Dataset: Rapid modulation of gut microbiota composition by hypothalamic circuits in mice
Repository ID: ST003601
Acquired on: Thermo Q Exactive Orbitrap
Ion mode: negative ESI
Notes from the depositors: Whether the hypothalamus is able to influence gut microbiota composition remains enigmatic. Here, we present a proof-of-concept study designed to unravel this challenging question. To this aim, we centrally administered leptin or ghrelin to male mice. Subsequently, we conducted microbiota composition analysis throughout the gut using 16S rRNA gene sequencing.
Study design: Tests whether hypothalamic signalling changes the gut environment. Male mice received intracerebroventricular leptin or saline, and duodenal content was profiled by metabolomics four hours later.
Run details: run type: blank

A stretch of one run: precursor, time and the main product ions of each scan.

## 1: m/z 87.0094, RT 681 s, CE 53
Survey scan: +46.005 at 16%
- 87.0095=100
- 82.0549=75
- 76.6804=81
- 75.7509=76
- 71.8179=73
- 64.0647=89

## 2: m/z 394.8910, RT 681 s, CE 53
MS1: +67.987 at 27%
- 331.6174=37
- 331.5478=34
- 91.9919=100
- 87.3205=37
- 85.3615=36
- 83.9015=37
- 63.7849=31
- 61.2136=32
- 55.3602=29
- 51.5774=31

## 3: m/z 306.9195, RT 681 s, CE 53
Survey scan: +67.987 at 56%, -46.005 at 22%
- 262.7643=56
- 153.1458=40
- 137.0217=53
- 91.9909=100
- 69.0593=41
- 67.9658=37
- 67.0779=35
- 51.0683=40

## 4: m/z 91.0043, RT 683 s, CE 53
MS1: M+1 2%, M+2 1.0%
- 71.4964=100
- 51.1654=89

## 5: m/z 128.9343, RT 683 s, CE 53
- 122.5074=40
- 100.1982=35
- 84.9439=100
- 65.7594=35
- 62.0471=32
- 51.4796=30

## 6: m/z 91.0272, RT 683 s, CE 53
- 84.2638=100
- 77.4260=86
- 61.3207=85
- 51.0897=70
- 50.8547=74

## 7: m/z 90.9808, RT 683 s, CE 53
- 86.2878=100
- 61.2432=89
- 59.2012=94
- 54.5237=90

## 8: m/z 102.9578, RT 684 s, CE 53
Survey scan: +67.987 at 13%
- 93.2239=68
- 91.9927=100
- 89.4498=58
- 85.3995=61
- 77.7235=57
- 67.1754=56

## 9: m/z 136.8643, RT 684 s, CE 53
- 136.8644=100
- 93.0358=37
- 91.9915=39
- 61.9529=38

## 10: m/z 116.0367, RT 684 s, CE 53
- 93.3629=100
- 87.8966=88
- 72.5025=88
- 62.7373=79
- 61.6232=99

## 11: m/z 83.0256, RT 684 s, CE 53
- 83.0256=100
- 64.4162=36
- 57.6931=33
- 56.6107=33

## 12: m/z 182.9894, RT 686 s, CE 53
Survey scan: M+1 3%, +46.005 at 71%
- 112.9872=24
- 68.9959=100

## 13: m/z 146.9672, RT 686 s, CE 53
- 61.9883=100

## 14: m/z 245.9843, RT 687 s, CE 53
- 117.0999=3
- 95.8643=4
- 61.9883=100

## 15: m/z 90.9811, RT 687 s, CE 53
- 67.1251=100
- 50.4580=85

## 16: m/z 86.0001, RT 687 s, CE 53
- 86.0002=100
- 76.8751=14
- 70.5030=16

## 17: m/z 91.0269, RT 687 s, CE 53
- 77.0425=100
- 73.9250=88
- 53.2065=82

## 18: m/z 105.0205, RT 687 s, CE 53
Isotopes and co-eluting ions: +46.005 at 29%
- 91.9930=34
- 59.0138=100
- 54.0218=20
- 51.0008=17

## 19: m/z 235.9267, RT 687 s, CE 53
- 152.7444=10
- 121.9747=10
- 83.3499=9
- 71.8862=9
- 71.1643=8
- 62.5300=10
- 62.4874=9
- 61.9883=100
- 58.4827=8

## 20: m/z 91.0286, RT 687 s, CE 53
- 76.0832=95
- 61.2763=93
- 58.6639=90
- 54.3953=100

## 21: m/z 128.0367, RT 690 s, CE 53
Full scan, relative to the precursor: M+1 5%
- 128.0367=100
- 91.9895=13
- 80.0773=6
- 75.0279=5
- 50.9507=5

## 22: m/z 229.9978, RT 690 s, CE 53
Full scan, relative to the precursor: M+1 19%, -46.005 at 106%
- 171.9953=9
- 155.0222=9
- 113.9900=17
- 112.9869=18
- 69.9993=38
- 68.9959=100

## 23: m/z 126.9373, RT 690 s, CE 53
- 108.8580=27
- 91.9921=32
- 82.9465=100

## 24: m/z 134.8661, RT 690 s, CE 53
- 134.8668=100
- 92.0262=31
- 91.9896=12
- 65.0146=17

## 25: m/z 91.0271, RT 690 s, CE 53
- 86.6832=100
- 83.6638=77
- 75.5449=80
- 64.1543=73

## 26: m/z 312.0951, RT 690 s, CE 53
- 139.4881=18
- 112.2112=19
- 91.9910=100
- 86.6912=18
- 59.3483=17
- 53.3888=14
- 52.4083=16
- 50.6040=16

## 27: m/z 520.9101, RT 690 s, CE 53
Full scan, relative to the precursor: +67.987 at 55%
- 433.9635=36
- 287.8871=34
- 91.9936=100
- 91.9874=59
- 75.0034=28

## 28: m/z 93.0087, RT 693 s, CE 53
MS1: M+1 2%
- 93.0102=100
- 80.2646=55
- 77.6978=54
- 66.7740=53
- 63.8501=67
- 55.7094=64

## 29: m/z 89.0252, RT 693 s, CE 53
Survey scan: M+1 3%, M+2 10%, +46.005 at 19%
- 89.0251=100
- 71.5026=4
- 71.0139=5
- 63.5597=5
- 58.8351=4
- 55.7046=4
- 50.5240=4

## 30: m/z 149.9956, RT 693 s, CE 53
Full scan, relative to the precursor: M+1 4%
- 149.9967=100
- 110.2036=74
- 91.9902=78
- 90.2791=68
- 78.7079=58
- 62.5317=58
- 56.3985=63
- 51.1966=56
- 50.6635=66
